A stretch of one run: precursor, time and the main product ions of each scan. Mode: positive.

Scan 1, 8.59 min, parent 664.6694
strong (>30%): 664.669
medium (5-30%): 59.063 577.434 608.390 629.534
weak (<5%): 59.069 377.247 496.284 552.347 647.546

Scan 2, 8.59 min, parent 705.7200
strong (>30%): 606.620 705.720
medium (5-30%): 266.283 340.353 435.249 482.429 551.489 588.612 645.561
weak (<5%): 579.358

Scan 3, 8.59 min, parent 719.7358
strong (>30%): 88.113 719.737
medium (5-30%): 632.633
weak (<5%): 184.074 185.075 266.288 398.337 604.548 661.530 701.649

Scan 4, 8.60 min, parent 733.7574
strong (>30%): 435.345 436.350 600.503 716.592
medium (5-30%): 438.367 490.396 518.432 544.449 546.458 599.503

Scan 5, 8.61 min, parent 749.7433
strong (>30%): 59.062 476.334 521.449 689.533 749.737
medium (5-30%): 184.074 432.348 522.465 532.403 630.631

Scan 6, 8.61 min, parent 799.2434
strong (>30%): 391.281 499.392 521.481 523.408 524.396 525.408 579.516
medium (5-30%): 59.065 524.422 781.663

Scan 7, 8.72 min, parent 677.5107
strong (>30%): 677.507
medium (5-30%): 579.533 617.164
weak (<5%): 389.294 579.515 579.555 617.184

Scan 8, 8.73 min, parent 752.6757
strong (>30%): 88.113 752.672
medium (5-30%): 493.422 521.453
weak (<5%): 549.486

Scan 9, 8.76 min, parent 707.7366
strong (>30%): 88.114 707.735
medium (5-30%): 620.631
weak (<5%): 410.339 434.335 522.456 524.461 602.524 690.587 690.686

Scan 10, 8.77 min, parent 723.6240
strong (>30%): 723.624
medium (5-30%): 59.064 706.512
weak (<5%): 103.131 495.422 604.524 663.451 663.492 663.504 706.469

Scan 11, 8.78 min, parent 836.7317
strong (>30%): 521.452 547.471 573.485 801.695 836.727
medium (5-30%): 519.438 545.453 549.484 575.501 819.704

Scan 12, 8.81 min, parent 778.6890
strong (>30%): 778.683
medium (5-30%): 88.114 519.439 547.471 575.506
weak (<5%): 221.048 521.457 577.526 743.633 761.643

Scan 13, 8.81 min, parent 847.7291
strong (>30%): 847.724
medium (5-30%): 548.440 588.477 591.496 662.617 760.567 760.592 812.699 829.711 830.714

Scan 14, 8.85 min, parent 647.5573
strong (>30%): 647.554
medium (5-30%): 612.596
weak (<5%): 147.120 347.174 360.358 441.287

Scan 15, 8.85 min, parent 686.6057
strong (>30%): 686.604
medium (5-30%): 385.332 412.340 413.353 469.412 580.517 580.548 581.524 581.551 651.607

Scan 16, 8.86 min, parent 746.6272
strong (>30%): 746.623
medium (5-30%): 447.344 451.374 474.367 487.378 522.456 523.468 528.409 559.468 729.603

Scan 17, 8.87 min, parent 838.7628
strong (>30%): 521.456 523.471 547.471 549.486 575.500 803.706 821.719
medium (5-30%): 551.495 565.479 577.513

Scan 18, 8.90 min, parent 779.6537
strong (>30%): 88.113 575.511 576.505
medium (5-30%): 89.116 521.459 522.466 548.479 549.488 550.490 762.624

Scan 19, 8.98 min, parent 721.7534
strong (>30%): 88.114 721.752
medium (5-30%): 634.645
weak (<5%): 266.284 580.540 616.639 686.618

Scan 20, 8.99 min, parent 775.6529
strong (>30%): 775.645
medium (5-30%): 59.065 715.458
weak (<5%): 445.197 489.381 505.246 600.508 690.599 715.555 732.504

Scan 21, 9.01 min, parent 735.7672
strong (>30%): 436.350 437.362 438.364 440.383 462.365 490.399 548.474 574.488 602.522 718.605

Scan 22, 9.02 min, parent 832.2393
strong (>30%): 832.235
medium (5-30%): 281.050 355.069
weak (<5%): 88.114 221.083 341.023 400.981 429.091 503.107 600.500

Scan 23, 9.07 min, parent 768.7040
strong (>30%): 102.129 768.702
weak (<5%): 100.114 184.072 579.536

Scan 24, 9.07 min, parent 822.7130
strong (>30%): 523.441 525.391 549.458 577.484 599.500
medium (5-30%): 549.498 563.457 804.718 805.634 805.674

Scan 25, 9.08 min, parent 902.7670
strong (>30%): 867.739 902.765
medium (5-30%): 575.506 577.515 585.490 587.491 603.464 603.534 629.476 885.717

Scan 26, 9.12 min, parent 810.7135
strong (>30%): 537.451 810.710
medium (5-30%): 465.393 495.438 523.470 551.501 565.482
weak (<5%): 593.511 623.504 793.682

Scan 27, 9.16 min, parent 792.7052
strong (>30%): 792.701
medium (5-30%): 100.113
weak (<5%): 74.099 88.114 438.364 466.404 577.509 578.524 607.542 790.087

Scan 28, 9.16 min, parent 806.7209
strong (>30%): 88.113 575.502 806.718
medium (5-30%): 547.470
weak (<5%): 549.490 577.519 603.534 789.647

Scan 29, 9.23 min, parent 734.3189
strong (>30%): 551.501
medium (5-30%): 439.375 445.452 461.350 461.371

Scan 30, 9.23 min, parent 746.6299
strong (>30%): 523.473 746.622
medium (5-30%): 88.114 473.363 501.403
weak (<5%): 161.134 501.382

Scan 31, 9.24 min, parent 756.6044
strong (>30%): 756.605
medium (5-30%): 337.239 696.584
weak (<5%): 397.292 416.302 524.468

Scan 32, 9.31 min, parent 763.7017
strong (>30%): 465.394 466.398 468.414 489.395 490.398 518.430 574.491 576.506 746.637
medium (5-30%): 546.461

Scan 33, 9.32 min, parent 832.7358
strong (>30%): 575.502 832.729
medium (5-30%): 88.113 521.455 573.486 601.516 603.535
weak (<5%): 547.472 549.487 815.670

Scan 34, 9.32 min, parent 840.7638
strong (>30%): 523.471 549.486 551.503
medium (5-30%): 521.458 545.452 566.487 567.490 577.517 805.728 823.735

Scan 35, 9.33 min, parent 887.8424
strong (>30%): 576.505 614.484 852.715 870.720 887.845
medium (5-30%): 575.503 588.470 589.481 590.485 613.481

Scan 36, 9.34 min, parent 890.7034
strong (>30%): 575.502 577.516 591.496 603.533 616.502 617.510 855.743 873.747
medium (5-30%): 576.506 593.508

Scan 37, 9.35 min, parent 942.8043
strong (>30%): 907.768 942.804
medium (5-30%): 603.534 625.517 627.534 925.778
weak (<5%): 577.517 601.511 645.538 651.534

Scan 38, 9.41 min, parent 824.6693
strong (>30%): 601.516 824.675
medium (5-30%): 525.393 527.407 551.417
weak (<5%): 102.128 161.134 537.490 551.458 807.695

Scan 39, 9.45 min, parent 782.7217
strong (>30%): 88.114 551.501 782.717
medium (5-30%): 523.469
weak (<5%): 495.437 521.449 579.534 765.654

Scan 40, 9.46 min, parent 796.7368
strong (>30%): 102.129 796.734
weak (<5%): 523.473 779.749

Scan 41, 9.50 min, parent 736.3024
strong (>30%): 437.372 439.378 463.384 465.396 491.415 493.412 519.441 521.457 549.486 701.585

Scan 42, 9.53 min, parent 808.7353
strong (>30%): 88.114 577.516 808.731
medium (5-30%): 523.471 551.503 605.553
weak (<5%): 535.434 549.483 579.527

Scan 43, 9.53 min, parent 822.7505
strong (>30%): 822.748
medium (5-30%): 88.113 102.129 549.488
weak (<5%): 523.471 563.489 563.511 577.535 591.533 805.779

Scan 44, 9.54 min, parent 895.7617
strong (>30%): 577.516 578.521 604.536 860.777
medium (5-30%): 603.532 613.477 639.491 878.783
weak (<5%): 576.503 606.551

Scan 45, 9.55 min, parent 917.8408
strong (>30%): 604.536 617.512 618.515 900.770
medium (5-30%): 601.518 602.521 603.533 616.498 619.528 620.531

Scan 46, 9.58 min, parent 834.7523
strong (>30%): 88.114 523.472 577.520 834.745
medium (5-30%): 549.488 575.504 603.536 817.685
weak (<5%): 561.450 605.549

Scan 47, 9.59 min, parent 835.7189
strong (>30%): 88.113 523.472 524.473 577.518 578.522
medium (5-30%): 550.493 575.503 576.505 604.535 818.689

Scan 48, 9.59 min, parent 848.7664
strong (>30%): 102.129 848.761
medium (5-30%): 88.114 575.505
weak (<5%): 549.489 551.492 577.516 589.506 592.498

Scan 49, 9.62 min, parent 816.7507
strong (>30%): 519.438 545.454 573.486 599.500 799.677
medium (5-30%): 517.424 521.455 571.470 601.515 781.668

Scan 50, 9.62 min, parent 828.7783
strong (>30%): 507.442 529.418 531.439 533.453 571.467 597.484 599.502 604.538 605.539 811.677

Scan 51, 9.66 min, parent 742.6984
strong (>30%): 467.409 468.411 469.413 496.442 497.446 524.474 525.476
medium (5-30%): 495.436 523.471 553.508

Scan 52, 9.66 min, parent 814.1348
strong (>30%): 88.114 552.497 577.518 797.644
medium (5-30%): 591.526

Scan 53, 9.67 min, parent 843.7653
strong (>30%): 545.455 546.458 548.474 572.475 600.505 826.698
medium (5-30%): 547.471 571.471 598.490 599.502

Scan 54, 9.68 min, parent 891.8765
strong (>30%): 577.517 578.521 591.496 592.499 617.511 618.515 874.754
medium (5-30%): 576.505 604.536 856.742

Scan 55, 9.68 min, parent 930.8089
strong (>30%): 631.526 930.805
medium (5-30%): 601.513 617.518 633.536 848.673 913.780
weak (<5%): 603.512 615.531 617.556

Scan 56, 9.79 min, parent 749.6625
strong (>30%): 467.408 493.421 577.514 749.659
medium (5-30%): 265.253 495.453 521.455 523.473 549.476
weak (<5%): 521.430

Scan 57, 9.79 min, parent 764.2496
strong (>30%): 467.403 491.406 519.436 549.484 575.507 577.508 579.527
medium (5-30%): 88.118 465.392 521.457

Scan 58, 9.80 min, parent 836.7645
strong (>30%): 88.114 836.763
medium (5-30%): 551.503 577.516 605.548
weak (<5%): 523.472 549.488

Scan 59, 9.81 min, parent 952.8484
strong (>30%): 102.129 935.767
medium (5-30%): 60.084 100.115 178.158 599.501 633.563 845.556 917.842
weak (<5%): 74.101

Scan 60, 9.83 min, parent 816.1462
strong (>30%): 495.435 517.416 543.436 549.489 571.469 577.516 599.500 799.700
medium (5-30%): 233.180 799.663

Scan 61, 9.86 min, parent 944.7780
strong (>30%): 944.769
medium (5-30%): 599.500 645.540 647.499 927.787
weak (<5%): 597.485 617.509 623.498 631.561 927.737

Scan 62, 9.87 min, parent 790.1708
strong (>30%): 490.489 772.743
medium (5-30%): 155.140 184.073 184.089 493.420 495.457 519.428 535.476 565.519

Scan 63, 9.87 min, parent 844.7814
strong (>30%): 545.453 547.468 573.483 599.499 601.515 827.707
medium (5-30%): 263.237 549.487 571.469 809.699

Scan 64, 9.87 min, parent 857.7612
strong (>30%): 559.469 560.475 561.486 562.488 597.483 598.488 599.501 600.503 840.708
medium (5-30%): 822.706

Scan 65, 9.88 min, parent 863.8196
strong (>30%): 88.114 551.502 552.504 578.521
medium (5-30%): 550.486 575.504 577.516 590.484 606.552 846.717

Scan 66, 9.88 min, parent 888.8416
strong (>30%): 88.113 577.517
medium (5-30%): 575.499 601.519 603.529 871.729
weak (<5%): 615.492

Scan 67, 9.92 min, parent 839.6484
strong (>30%): 839.646
medium (5-30%): 88.113
weak (<5%): 89.116 552.485 552.506 579.541 580.530

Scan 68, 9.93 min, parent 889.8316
strong (>30%): 577.517 578.520
medium (5-30%): 88.113 872.735
weak (<5%): 616.496

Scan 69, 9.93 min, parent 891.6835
strong (>30%): 891.677
medium (5-30%): 88.114 102.129 577.515 578.517 579.527 617.508 618.521 874.738
weak (<5%): 580.523

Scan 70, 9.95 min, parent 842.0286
strong (>30%): 88.113 89.114 599.498 768.718 824.765
medium (5-30%): 544.557 552.508 581.522 582.551 613.522

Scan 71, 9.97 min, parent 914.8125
strong (>30%): 603.531 914.806
medium (5-30%): 88.114 897.751
weak (<5%): 601.518 615.491

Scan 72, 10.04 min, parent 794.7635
strong (>30%): 495.438 521.454 523.470 549.485 577.516
medium (5-30%): 493.424 551.503 605.549
weak (<5%): 777.693

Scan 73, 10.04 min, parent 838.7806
strong (>30%): 838.777
medium (5-30%): 88.113
weak (<5%): 495.442 496.443 537.458 552.501 564.504 578.532 579.527 582.447

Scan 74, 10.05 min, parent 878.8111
strong (>30%): 102.129 878.808
weak (<5%): 88.113 577.520

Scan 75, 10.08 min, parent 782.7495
strong (>30%): 509.454 523.469 537.485
medium (5-30%): 481.420 495.441 551.499 565.514

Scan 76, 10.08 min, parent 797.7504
strong (>30%): 497.441 522.460 523.466 524.469 551.494 552.498
medium (5-30%): 496.437 525.476 579.523 580.527

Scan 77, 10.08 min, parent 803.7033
strong (>30%): 521.449 523.469 547.474 549.485 575.501
medium (5-30%): 521.478 577.505 603.529 785.683 785.708

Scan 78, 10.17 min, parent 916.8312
strong (>30%): 916.828
medium (5-30%): 88.113 605.548
weak (<5%): 573.488 575.503 577.516 599.502 603.527 617.514 899.763

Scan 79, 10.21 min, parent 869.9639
strong (>30%): 88.113 262.264 572.573 599.495
medium (5-30%): 89.116 587.488 599.510 851.739

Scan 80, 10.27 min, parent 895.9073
strong (>30%): 88.114 89.117
weak (<5%): 116.144

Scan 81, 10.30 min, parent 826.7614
strong (>30%): 826.763
medium (5-30%): 524.477 525.476 526.478 527.485 551.497 552.496 553.499 579.523 581.530

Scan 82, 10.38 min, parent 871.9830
strong (>30%): 572.576 573.492 574.478 575.496 589.504 597.491 598.503 599.516 600.494 854.720

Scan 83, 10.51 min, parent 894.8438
strong (>30%): 894.836
medium (5-30%): 88.115 551.487 552.507 577.505 578.520 834.771
weak (<5%): 552.537 578.548

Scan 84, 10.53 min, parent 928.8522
strong (>30%): 601.517 629.544 631.561 911.799
medium (5-30%): 603.530 605.546 606.546 607.549 627.526 628.539

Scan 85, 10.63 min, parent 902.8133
strong (>30%): 601.515 603.530 605.545 902.810
medium (5-30%): 575.501 577.517 629.548 885.785
weak (<5%): 265.252 339.289

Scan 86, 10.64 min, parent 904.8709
strong (>30%): 602.520 603.528 604.535 605.541 606.552 607.554
medium (5-30%): 577.515 601.517 631.560 887.794

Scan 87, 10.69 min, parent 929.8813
strong (>30%): 602.520 606.552 627.532 628.537 629.549 630.551 631.564 632.568 656.568 912.805

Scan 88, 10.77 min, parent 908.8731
strong (>30%): 605.540 606.545 607.552 608.558 609.562
medium (5-30%): 579.523 580.527 604.537 634.577 891.813

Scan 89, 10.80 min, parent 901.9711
strong (>30%): 601.517 602.521 604.536
medium (5-30%): 600.503 603.532 884.776

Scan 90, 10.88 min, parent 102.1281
strong (>30%): 60.048 60.084 102.130
medium (5-30%): 58.068 74.099
weak (<5%): 57.074

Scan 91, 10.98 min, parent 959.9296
strong (>30%): 604.537 632.568 659.596 660.599
medium (5-30%): 602.521 603.533 631.565 661.612 662.614 942.855

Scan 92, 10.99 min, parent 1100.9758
strong (>30%): 827.715 1100.968
medium (5-30%): 523.465 549.477 575.518 577.521 601.521 603.537 801.707 855.738

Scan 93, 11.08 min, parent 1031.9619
strong (>30%): 1031.966
medium (5-30%): 88.113 1014.975
weak (<5%): 89.117 102.129 758.734 760.752 786.758 963.826 971.794

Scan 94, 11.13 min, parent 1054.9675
strong (>30%): 1054.964
medium (5-30%): 88.113
weak (<5%): 100.113 675.636 772.732 772.763 798.767 800.768 896.813 1037.907

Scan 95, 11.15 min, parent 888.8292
strong (>30%): 589.515 603.533
medium (5-30%): 547.468 575.498 591.530 601.515 605.547 631.561
weak (<5%): 591.573 615.534

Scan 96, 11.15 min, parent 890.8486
strong (>30%): 591.568
medium (5-30%): 593.583 603.533 617.585 619.599 873.822 890.847
weak (<5%): 589.552

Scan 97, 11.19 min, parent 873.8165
strong (>30%): 574.491 575.501 576.504 591.570 600.502 856.744
medium (5-30%): 573.488 578.519 599.502 602.520

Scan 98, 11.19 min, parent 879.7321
strong (>30%): 879.740
medium (5-30%): 577.516 578.521 579.530 580.539 592.569 605.546 606.549
weak (<5%): 591.567 862.823

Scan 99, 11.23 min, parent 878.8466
strong (>30%): 577.517 578.521 579.528 605.544
medium (5-30%): 591.568 603.533 604.535 861.798

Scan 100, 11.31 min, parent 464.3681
strong (>30%): 74.099 343.016 464.368
medium (5-30%): 88.114 102.131 341.020 363.197 431.076 431.097 447.121

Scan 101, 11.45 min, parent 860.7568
strong (>30%): 860.767
medium (5-30%): 561.483 563.498 575.503 587.497 589.522 601.516
weak (<5%): 549.487 578.538 603.531

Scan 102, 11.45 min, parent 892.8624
strong (>30%): 593.584 619.597 892.849
medium (5-30%): 549.486 577.515 591.566 605.548 621.614 647.632 875.843

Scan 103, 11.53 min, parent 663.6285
strong (>30%): 663.625
medium (5-30%): 495.263 551.324 607.385
weak (<5%): 102.130 439.198 439.217 562.430 576.418 576.441

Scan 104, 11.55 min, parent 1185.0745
strong (>30%): 601.516 1185.069
medium (5-30%): 603.531 605.548 883.773 885.786
weak (<5%): 629.544 631.562 867.776 911.788

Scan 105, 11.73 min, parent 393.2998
strong (>30%): 149.023 150.027 151.029 169.039
medium (5-30%): 167.040 168.036 280.165 281.166 332.949 376.253

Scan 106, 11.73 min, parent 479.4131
strong (>30%): 88.114
medium (5-30%): 89.116

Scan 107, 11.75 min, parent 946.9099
strong (>30%): 647.630 946.900
medium (5-30%): 88.113 603.529 649.646 673.645 675.662 929.888
weak (<5%): 575.499

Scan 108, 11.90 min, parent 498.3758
strong (>30%): 88.115 372.975 413.270 498.380
medium (5-30%): 102.131 413.255 438.203 463.112 481.374

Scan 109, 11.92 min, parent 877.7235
strong (>30%): 577.517 578.521 603.530 604.536
medium (5-30%): 576.506
weak (<5%): 860.775

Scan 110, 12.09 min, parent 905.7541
strong (>30%): 905.755
medium (5-30%): 603.532 604.537 605.547 606.549
weak (<5%): 578.520 623.495 625.514 632.567 888.808

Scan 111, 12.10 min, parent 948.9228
strong (>30%): 649.646 675.668
medium (5-30%): 88.113 577.516 601.523 603.533 677.679 879.727 882.749 931.904

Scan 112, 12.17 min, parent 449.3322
strong (>30%): 449.338
medium (5-30%): 59.064 354.939 366.217 387.097 389.111
weak (<5%): 84.086 88.110 328.963 328.974

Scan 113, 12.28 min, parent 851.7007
strong (>30%): 578.521 851.707
medium (5-30%): 551.502 552.506 577.517
weak (<5%): 549.485 550.491 606.548

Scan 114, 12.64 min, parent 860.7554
strong (>30%): 860.766
medium (5-30%): 561.486 563.503 575.499 587.506 601.517
weak (<5%): 589.515 603.532 800.423 843.744

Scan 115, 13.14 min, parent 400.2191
strong (>30%): 88.113 271.153 383.280 400.218
medium (5-30%): 121.066 327.201 339.968 355.194
weak (<5%): 133.085 339.944

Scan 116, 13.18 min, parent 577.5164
strong (>30%): 577.517
medium (5-30%): 413.266
weak (<5%): 102.129 103.128 239.234 265.249 278.217 448.255 490.258 560.383

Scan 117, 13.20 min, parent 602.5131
strong (>30%): 602.515
medium (5-30%): 88.113 417.254 525.212
weak (<5%): 212.128 416.252 501.324 515.256 537.249 542.203

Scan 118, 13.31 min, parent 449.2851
strong (>30%): 449.286
medium (5-30%): 59.064
weak (<5%): 328.974 344.961 345.013 361.038 387.086 388.936 388.958 404.967

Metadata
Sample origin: Homo sapiens
This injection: treatment: one hour after acute exercise; material: subcutaneous adipose tissue; method: QTOF positive mode
Dataset: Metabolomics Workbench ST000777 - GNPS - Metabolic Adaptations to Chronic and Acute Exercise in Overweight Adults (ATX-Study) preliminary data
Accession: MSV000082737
